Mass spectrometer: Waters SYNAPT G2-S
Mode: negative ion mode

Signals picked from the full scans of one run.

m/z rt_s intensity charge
656.870 499 2.0e2 -
246.073 499 1.7e2 -
312.166 499 1.6e2 -
425.249 499 1.5e2 -
473.274 504 6.7e2 1
271.062 504 5.6e2 -
277.142 507 7.2e2 -
280.617 507 5.3e2 -
321.202 507 3.4e2 -
187.940 507 2.7e2 -
135.971 507 1.8e2 -
367.211 512 3.8e2 -
250.839 512 2.5e2 -
604.855 512 2.2e2 -
272.881 512 1.6e2 -
311.165 516 9.2e2 -
251.130 516 6.5e2 -
349.200 516 4.1e2 -
240.908 516 3.4e2 -
146.923 519 3.6e2 -
199.850 519 3.0e2 -
166.910 519 2.8e2 -
313.234 524 8.2e2 -
297.240 527 1.4e3 -
532.852 527 1.5e2 -
257.209 535 7.2e2 -
295.225 535 2.8e2 -
174.863 535 2.5e2 -
256.842 540 2.8e2 -
188.009 540 1.8e2 -
283.225 544 4.9e2 -
267.140 544 2.2e2 -
255.194 547 3.8e2 -
260.915 547 3.4e2 -
279.159 547 2.5e2 -
464.870 547 2.1e2 -
396.885 552 6.3e2 -
407.182 552 6.2e2 -
309.171 552 4.6e2 -
298.243 552 4.0e2 -
378.269 552 2.4e2 -
714.736 552 2.0e2 -
269.210 555 7.1e2 -
328.899 555 5.8e2 -
353.195 555 3.7e2 -
477.188 555 3.4e2 -
172.958 560 2.9e2 -
394.885 564 1.1e3 -
190.928 564 1.1e3 -
181.991 564 4.0e2 -
491.349 564 3.5e2 -
598.840 564 3.3e2 -
832.642 564 3.1e2 -
375.177 564 2.6e2 -
128.036 564 2.6e2 -
114.934 568 8.2e2 -
656.871 568 7.3e2 -
258.913 568 6.8e2 -
478.840 568 6.2e2 -
154.947 568 5.2e2 -
195.904 568 3.7e2 -
834.662 568 3.5e2 -
100.926 568 3.4e2 -
381.224 568 3.4e2 -
840.693 568 3.1e2 -
180.899 568 2.8e2 -
196.901 568 2.5e2 -
187.006 572 1.3e3 -
326.899 572 1.1e3 -
216.852 572 1.0e3 -
410.855 572 9.9e2 -
377.268 572 8.1e2 -
526.845 572 7.4e2 -
256.844 572 7.4e2 -
118.927 572 7.3e2 -
146.938 572 6.4e2 -
199.850 572 4.6e2 -
798.705 572 4.5e2 -
332.840 572 4.1e2 -
462.871 572 4.0e2 -
750.776 572 3.2e2 -
101.942 572 3.1e2 -
303.196 572 3.0e2 -
756.723 572 2.9e2 -
338.758 572 2.8e2 -
530.856 572 2.7e2 -
300.807 572 2.4e2 -
794.689 572 2.4e2 -
712.743 572 2.3e2 -
458.776 572 2.3e2 -
664.813 572 2.2e2 -
428.824 572 2.1e2 -
812.669 572 1.7e2 -
348.880 575 6.1e2 -
213.013 575 4.9e2 -
177.902 575 4.3e2 -
176.895 575 3.9e2 -
307.154 575 3.7e2 -
172.955 575 3.2e2 -
309.148 575 3.0e2 -
212.001 575 3.0e2 -
800.700 575 3.0e2 -
412.857 575 2.9e2 -
846.677 575 2.8e2 -
724.857 575 2.8e2 -
257.843 575 2.5e2 -
275.025 575 2.0e2 -
206.897 580 1.1e3 -
562.799 580 7.1e2 -
494.812 580 6.5e2 -
240.927 580 6.1e2 -
510.873 580 4.8e2 -
682.799 580 3.8e2 -
662.817 580 3.4e2 -
578.857 580 3.2e2 -
400.827 580 3.2e2 -
704.714 580 2.4e2 -
842.680 580 2.1e2 -
358.842 584 9.3e2 -
782.726 584 5.9e2 -
568.812 584 5.2e2 -
272.881 584 4.4e2 -
264.854 584 3.9e2 -
239.834 584 3.7e2 -
646.845 584 3.0e2 -
360.967 584 2.9e2 -
292.984 584 2.8e2 -
220.952 584 2.8e2 -
376.898 584 2.6e2 -
799.705 584 2.3e2 -
732.718 584 2.2e2 -
468.812 584 2.1e2 -
818.759 584 1.6e2 -
222.839 589 8.5e2 -
104.954 589 6.0e2 -
714.741 589 5.0e2 -
808.817 589 4.8e2 -
766.755 589 4.5e2 -
814.672 589 4.2e2 -
442.801 589 4.2e2 -
662.729 589 3.9e2 -
682.793 589 3.5e2 -
184.916 589 3.3e2 -
772.700 589 3.2e2 -
194.045 589 3.1e2 -
343.870 589 3.0e2 -
142.996 589 2.9e2 -
246.036 589 2.8e2 -
792.842 589 2.6e2 -
160.936 589 2.3e2 -
700.772 589 2.2e2 -
788.685 589 1.9e2 -
510.785 592 6.3e2 -
646.754 592 5.2e2 -
102.932 592 5.0e2 -
630.783 592 5.0e2 -
312.833 592 4.6e2 -
694.770 592 4.4e2 -
614.810 592 2.9e2 -
294.825 592 2.2e2 -
298.885 592 1.7e2 -
772.780 597 1.1e3 -
308.913 597 6.6e2 -
290.857 597 5.5e2 -
782.731 597 5.3e2 -
578.772 597 5.2e2 -
374.806 597 4.7e2 -
280.896 597 4.6e2 -
814.759 597 4.5e2 -
275.883 597 3.2e2 -
816.757 597 2.8e2 -
654.786 597 2.8e2 -
348.814 597 2.4e2 -
236.840 597 2.3e2 -
831.644 597 1.9e2 -
232.922 597 1.9e2 -
192.971 597 1.6e2 -
101.934 600 1.0e3 -
306.820 600 9.9e2 -
704.796 600 9.5e2 -
426.827 600 8.1e2 -
348.892 600 6.7e2 -
201.858 600 5.0e2 -
730.716 600 5.0e2 -
374.813 600 3.6e2 -
216.854 600 3.4e2 -
834.739 600 3.4e2 -
824.707 600 3.1e2 -
848.712 600 3.0e2 -
432.845 604 4.2e2 -
696.755 604 3.4e2 -
646.762 604 3.2e2 -
416.800 604 2.7e2 -
294.177 604 2.3e2 -
444.881 604 2.3e2 -
644.753 604 1.8e2 -
610.812 609 3.2e2 -
322.794 609 2.3e2 -
348.887 612 1.1e3 -
212.910 612 9.5e2 -
394.889 612 5.9e2 -
179.054 612 3.1e2 -
800.707 612 2.2e2 -
512.871 612 2.0e2 -
349.104 612 1.9e2 -
469.892 617 3.2e2 -
172.941 617 2.5e2 -
491.350 617 2.0e2 -
469.102 617 2.0e2 -
228.902 617 2.0e2 -
754.718 617 1.8e2 -
197.962 617 1.4e2 -
141.923 620 4.0e2 -
738.743 620 3.9e2 -
730.809 620 3.8e2 -
238.813 620 3.5e2 -
526.757 620 3.0e2 -
296.870 620 2.5e2 -
198.865 620 2.5e2 -
197.990 620 2.4e2 -
644.744 620 1.8e2 -
462.869 620 1.6e2 -
432.843 625 5.2e2 -
369.169 625 4.9e2 -
748.772 625 3.5e2 -
233.972 625 2.8e2 -
321.209 625 2.5e2 -
146.921 625 2.5e2 -
102.949 625 2.1e2 -
844.696 625 1.9e2 -
145.924 628 6.4e2 -
416.866 628 4.9e2 -
299.147 628 3.8e2 -
236.959 628 3.5e2 -
365.133 628 3.2e2 -
838.673 628 3.0e2 -
662.821 628 2.6e2 -
224.997 628 1.6e2 -
568.820 632 1.1e3 -
808.809 632 6.1e2 -
736.731 632 4.1e2 -
668.749 632 4.0e2 -
364.861 632 3.9e2 -
746.685 632 2.9e2 -
806.714 632 2.5e2 -
836.664 632 2.3e2 -
348.880 637 5.5e2 -
584.783 637 3.3e2 -
167.033 637 1.7e2 -
128.928 640 1.0e3 -
328.805 640 3.8e2 -
239.064 640 3.3e2 -
780.710 640 2.5e2 -
125.929 640 2.2e2 -
742.828 640 1.5e2 -
264.963 645 2.1e2 -
225.955 645 1.9e2 -
212.001 645 1.7e2 -
348.892 648 9.8e2 -
730.801 648 3.9e2 -
698.768 648 3.7e2 -
142.928 648 3.4e2 -
596.828 648 3.1e2 -
689.827 648 2.6e2 -
138.019 648 2.3e2 -
772.694 648 2.3e2 -
407.181 648 1.8e2 -
173.079 648 1.4e2 -
654.770 653 3.0e2 -
402.899 653 2.6e2 -
266.930 656 4.1e2 -
721.761 656 1.9e2 -
670.755 660 2.6e2 -
841.759 660 2.4e2 -
768.696 660 1.8e2 -
810.660 660 1.8e2 -
191.056 660 1.3e2 -
170.943 665 5.2e2 -
254.903 665 4.8e2 -
622.832 665 4.4e2 -
417.881 665 1.8e2 -
265.937 665 1.7e2 -
752.710 668 3.9e2 -
804.734 668 3.5e2 -
804.708 668 3.0e2 -
353.195 668 2.6e2 -
848.752 668 2.3e2 -
518.812 668 1.7e2 -
176.894 668 1.3e2 -
706.787 673 4.9e2 -
364.858 673 4.9e2 -
432.839 673 3.6e2 -
244.973 673 3.2e2 -
758.803 673 2.8e2 -
298.153 673 2.6e2 -
637.806 673 2.1e2 -
818.679 673 1.6e2 -
626.776 676 6.3e2 -
516.805 676 5.9e2 -
722.765 676 5.3e2 -
780.721 676 3.8e2 -
101.942 676 2.1e2 -
212.002 676 1.8e2 -
277.063 676 1.4e2 -
823.689 676 1.2e2 -
537.877 681 3.9e2 -
712.735 681 2.9e2 -
808.726 681 2.3e2 -
422.819 681 1.9e2 -
807.770 681 1.9e2 -
831.721 681 1.5e2 -
305.078 681 1.5e2 -
728.708 685 3.3e2 -
558.800 685 3.1e2 -
838.677 685 2.6e2 -
365.135 685 2.1e2 -
328.806 685 1.9e2 -
168.988 685 1.8e2 -
834.737 685 1.8e2 -
321.207 688 6.8e2 -
842.767 688 3.8e2 -
605.864 688 2.5e2 -
849.708 688 2.1e2 -
381.227 693 1.1e3 1
220.953 693 3.6e2 -
294.179 693 2.6e2 -
172.957 693 1.9e2 -
664.814 693 1.8e2 -
520.902 696 1.2e3 -
485.872 696 3.0e2 -
782.721 696 2.8e2 -
228.901 696 2.3e2 -
757.805 696 2.3e2 -
340.861 696 2.0e2 -
453.922 696 1.9e2 -
337.199 696 1.5e2 -
742.681 696 1.2e2 -
322.889 701 8.5e2 -
814.769 701 3.5e2 -
805.723 701 3.0e2 -
194.045 701 2.5e2 -
502.834 704 5.5e2 -
690.818 704 4.9e2 -
318.949 704 3.8e2 -
213.014 709 8.8e2 -
746.772 709 5.3e2 -
113.989 709 4.0e2 -
134.061 709 3.8e2 -
848.700 709 3.7e2 -
586.789 709 2.8e2 -
637.817 709 2.4e2 -
584.787 713 7.9e2 -
789.754 713 3.7e2 -
814.747 713 1.6e2 -
820.697 716 5.3e2 -
181.975 716 3.6e2 -
806.773 716 3.6e2 -
213.036 716 2.7e2 -
841.761 716 2.5e2 -
796.699 716 2.0e2 -
578.861 716 1.8e2 -
702.703 716 1.6e2 -
837.701 716 1.4e2 -
754.722 721 3.2e2 -
165.978 721 2.7e2 -
417.880 721 2.6e2 -
308.957 721 2.0e2 -
758.805 724 2.9e2 -
740.737 724 1.9e2 -
848.734 724 1.6e2 -
720.764 729 1.2e3 -
128.959 729 6.2e2 -
206.896 729 2.0e2 -
748.821 729 1.6e2 -
686.733 729 1.3e2 -
389.156 732 5.5e2 -
187.005 732 5.1e2 -
311.199 732 3.3e2 -
824.775 732 2.5e2 -
724.852 732 2.4e2 -
673.849 732 1.5e2 -
277.066 732 1.3e2 -
849.749 737 3.0e2 -
179.054 737 2.9e2 -
307.191 737 2.9e2 -
728.711 737 2.2e2 -
236.958 737 2.1e2 -
805.732 741 3.3e2 -
453.917 741 2.8e2 -
376.943 741 2.5e2 -
832.777 741 2.3e2 -
674.847 741 2.0e2 -
847.684 741 1.5e2 -
129.976 744 7.7e2 -
600.771 744 4.4e2 -
764.748 744 3.9e2 -
726.712 744 3.3e2 -
764.795 744 2.7e2 -
183.004 744 2.1e2 -
680.833 744 1.9e2 -
